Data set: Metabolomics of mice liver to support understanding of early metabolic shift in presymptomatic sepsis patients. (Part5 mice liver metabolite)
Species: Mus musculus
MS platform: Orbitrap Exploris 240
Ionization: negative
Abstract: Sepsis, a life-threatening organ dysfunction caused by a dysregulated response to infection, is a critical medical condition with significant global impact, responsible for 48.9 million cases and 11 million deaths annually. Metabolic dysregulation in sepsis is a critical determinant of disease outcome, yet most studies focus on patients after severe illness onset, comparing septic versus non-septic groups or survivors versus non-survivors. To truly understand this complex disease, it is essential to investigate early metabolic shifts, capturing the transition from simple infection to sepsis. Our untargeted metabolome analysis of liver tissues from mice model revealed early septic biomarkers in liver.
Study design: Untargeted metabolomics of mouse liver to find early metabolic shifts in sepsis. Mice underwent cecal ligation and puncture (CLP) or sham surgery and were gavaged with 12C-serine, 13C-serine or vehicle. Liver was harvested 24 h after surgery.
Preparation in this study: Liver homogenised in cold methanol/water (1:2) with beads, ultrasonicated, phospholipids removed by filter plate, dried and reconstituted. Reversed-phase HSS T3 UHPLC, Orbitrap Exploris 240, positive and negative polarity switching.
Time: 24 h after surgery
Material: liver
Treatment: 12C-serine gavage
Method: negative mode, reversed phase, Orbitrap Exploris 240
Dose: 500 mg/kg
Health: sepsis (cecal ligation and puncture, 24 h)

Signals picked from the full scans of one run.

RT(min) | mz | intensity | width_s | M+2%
10.38 | 135.902 | 2.7e6 | 98 | -
10.38 | 352.854 | 8.3e5 | 3 | -
10.38 | 529.803 | 6.4e5 | 3 | -
10.38 | 515.824 | 2.5e5 | 3 | -
10.38 | 338.874 | 2.4e5 | 3 | -
10.38 | 123.902 | 2.4e5 | 105 | -
10.42 | 68.996 | 1.2e6 | 4 | -
10.44 | 425.258 | 2.1e5 | 5 | -
10.57 | 469.284 | 1.8e5 | 5 | -
10.59 | 68.996 | 1.3e6 | 14 | -
10.60 | 100.934 | 2.1e6 | 12 | -
10.90 | 529.803 | 5.0e5 | 3 | -
10.90 | 515.824 | 2.2e5 | 3 | -
10.94 | 100.934 | 2.0e6 | 22 | -
11.02 | 68.996 | 1.2e6 | 15 | -
11.12 | 145.931 | 3.9e6 | 42 | -
11.12 | 135.902 | 3.1e6 | 156 | -
11.12 | 125.873 | 1.5e6 | 70 | -
11.12 | 101.941 | 4.2e5 | 148 | -
11.12 | 123.902 | 2.6e5 | 34 | -
11.13 | 68.996 | 1.2e6 | 4 | -
11.14 | 100.934 | 1.1e6 | 6 | -
11.20 | 68.996 | 1.2e6 | 4 | -
11.26 | 100.934 | 2.0e6 | 3 | -
11.34 | 68.996 | 1.2e6 | 4 | -
11.39 | 68.996 | 1.1e6 | 3 | -
11.43 | 100.934 | 1.9e6 | 14 | -
11.72 | 125.873 | 1.4e6 | 9 | -
11.73 | 68.996 | 1.2e6 | 32 | -
11.85 | 145.931 | 3.4e6 | 19 | -
11.93 | 125.873 | 1.6e6 | 14 | -
11.94 | 123.902 | 2.5e5 | 40 | -
11.95 | 145.931 | 3.8e6 | 9 | -
11.96 | 68.996 | 1.1e6 | 3 | -
12.04 | 68.996 | 1.3e6 | 5 | -
12.11 | 145.931 | 4.0e6 | 3 | -
12.11 | 100.934 | 2.4e6 | 6 | -
12.11 | 125.873 | 1.6e6 | 132 | -
12.11 | 200.859 | 2.1e5 | 4 | -
12.11 | 115.921 | 2.1e5 | 4 | -
12.12 | 529.803 | 1.1e6 | 3 | -
12.12 | 352.854 | 9.7e5 | 3 | -
12.12 | 515.823 | 3.5e5 | 3 | -
12.12 | 660.710 | 2.5e5 | 4 | -
12.12 | 338.874 | 2.3e5 | 3 | -
12.12 | 527.808 | 1.9e5 | 3 | -
12.17 | 145.931 | 3.2e6 | 7 | -
12.24 | 68.996 | 1.2e6 | 12 | -
12.34 | 68.996 | 1.2e6 | 8 | -
12.51 | 68.996 | 1.2e6 | 11 | -
12.64 | 68.996 | 1.2e6 | 4 | -
12.75 | 100.934 | 5.5e6 | 4 | -
12.75 | 529.803 | 1.7e6 | 3 | -
12.75 | 144.923 | 1.3e6 | 7 | -
12.75 | 200.859 | 9.7e5 | 3 | -
12.75 | 352.854 | 8.9e5 | 3 | -
12.75 | 101.934 | 6.1e5 | 3 | -
12.75 | 515.823 | 5.7e5 | 3 | -
12.75 | 132.923 | 5.1e5 | 3 | -
12.75 | 500.785 | 4.7e5 | 5 | -
12.75 | 115.921 | 4.4e5 | 3 | -
12.75 | 116.929 | 3.3e5 | 4 | -
12.75 | 527.808 | 3.3e5 | 3 | -
12.75 | 338.874 | 2.8e5 | 3 | -
12.75 | 158.939 | 2.8e5 | 3 | -
12.75 | 98.939 | 2.5e5 | 4 | -
12.75 | 99.926 | 2.2e5 | 7 | -
12.75 | 183.856 | 2.0e5 | 3 | -
12.80 | 145.931 | 3.6e6 | 46 | -
12.82 | 132.923 | 3.3e5 | 3 | -
12.84 | 68.996 | 1.2e6 | 11 | -
12.93 | 68.996 | 1.1e6 | 6 | -
12.94 | 100.934 | 1.9e6 | 9 | -
12.99 | 68.996 | 1.3e6 | 5 | -
13.01 | 464.164 | 2.1e5 | 7 | 38
13.02 | 454.135 | 2.2e5 | 7 | 61
13.05 | 145.931 | 2.8e6 | 3 | -
13.05 | 68.996 | 1.1e6 | 3 | -
13.07 | 529.803 | 4.7e5 | 3 | -
13.07 | 515.823 | 2.3e5 | 3 | -
13.26 | 100.934 | 2.1e6 | 14 | -
13.31 | 145.931 | 2.9e6 | 6 | -
13.45 | 100.934 | 1.9e6 | 20 | -
13.49 | 145.931 | 3.3e6 | 9 | -
13.72 | 123.902 | 2.4e5 | 103 | -
13.74 | 145.931 | 3.3e6 | 36 | -
13.76 | 100.934 | 1.6e6 | 14 | -
13.81 | 68.996 | 1.2e6 | 13 | -
13.90 | 68.996 | 1.2e6 | 3 | -
13.94 | 68.996 | 1.3e6 | 6 | -
14.10 | 100.934 | 2.7e7 | 3 | -
14.10 | 144.923 | 6.3e6 | 3 | -
14.10 | 129.936 | 4.3e6 | 3 | 1
14.10 | 200.859 | 3.8e6 | 3 | -
14.10 | 101.934 | 3.1e6 | 3 | -
14.10 | 529.803 | 3.1e6 | 3 | -
14.10 | 352.854 | 2.3e6 | 3 | -
14.10 | 115.921 | 2.2e6 | 3 | -
14.10 | 173.926 | 1.6e6 | 3 | -
14.10 | 132.923 | 1.5e6 | 3 | -
14.10 | 98.939 | 1.3e6 | 3 | -
14.10 | 85.947 | 1.3e6 | 3 | -
14.10 | 500.785 | 1.2e6 | 3 | -
14.10 | 116.928 | 1.1e6 | 3 | -
14.10 | 515.824 | 1.1e6 | 3 | -
14.10 | 101.941 | 1.1e6 | 3 | -
14.10 | 183.856 | 1.0e6 | 3 | -
14.10 | 99.926 | 7.7e5 | 3 | -
14.10 | 102.932 | 6.9e5 | 5 | -
14.10 | 145.924 | 6.7e5 | 3 | -
14.10 | 527.808 | 6.2e5 | 3 | -
14.10 | 338.874 | 6.0e5 | 3 | -
14.10 | 119.908 | 5.3e5 | 3 | -
14.10 | 158.939 | 5.1e5 | 3 | -
14.10 | 130.937 | 4.7e5 | 3 | -
14.10 | 212.911 | 4.5e5 | 3 | -
14.10 | 134.895 | 4.3e5 | 3 | -
14.10 | 201.867 | 3.5e5 | 5 | -
14.10 | 114.949 | 3.3e5 | 5 | -
14.10 | 202.929 | 2.9e5 | 5 | -
14.10 | 498.786 | 2.9e5 | 3 | -
14.10 | 241.914 | 2.8e5 | 3 | -
14.10 | 350.858 | 2.7e5 | 4 | -
14.10 | 83.931 | 2.6e5 | 3 | -
14.10 | 184.856 | 2.4e5 | 3 | -
14.10 | 525.808 | 2.3e5 | 6 | -
14.10 | 127.942 | 2.1e5 | 2 | -
14.10 | 163.897 | 2.0e5 | 3 | -
14.10 | 219.951 | 2.0e5 | 9 | -
14.10 | 143.952 | 2.0e5 | 3 | -
14.10 | 174.926 | 1.9e5 | 3 | -
14.10 | 147.947 | 1.9e5 | 3 | -
14.10 | 262.858 | 1.9e5 | 6 | -
14.10 | 597.791 | 1.8e5 | 3 | -
14.37 | 68.996 | 1.5e6 | 37 | -
14.39 | 145.931 | 4.3e6 | 8 | -
14.39 | 529.803 | 5.8e5 | 3 | -
14.39 | 474.193 | 3.7e5 | 13 | -
14.39 | 515.823 | 2.5e5 | 3 | -
14.39 | 460.213 | 2.1e5 | 11 | -
14.39 | 464.164 | 2.1e5 | 13 | 46
14.43 | 412.192 | 8.3e5 | 9 | 6
14.43 | 425.170 | 2.3e5 | 9 | -
14.64 | 145.931 | 4.3e6 | 25 | -
14.64 | 529.803 | 7.5e5 | 3 | -
14.64 | 515.823 | 2.2e5 | 3 | -
14.64 | 500.784 | 2.1e5 | 3 | -
14.74 | 352.853 | 8.1e5 | 4 | -
14.74 | 338.874 | 2.0e5 | 4 | -
14.74 | 515.823 | 1.8e5 | 4 | -
14.76 | 200.859 | 1.9e5 | 5 | -
14.78 | 68.996 | 1.2e6 | 9 | -
14.85 | 125.873 | 1.6e6 | 46 | -
14.87 | 68.996 | 1.2e6 | 7 | -
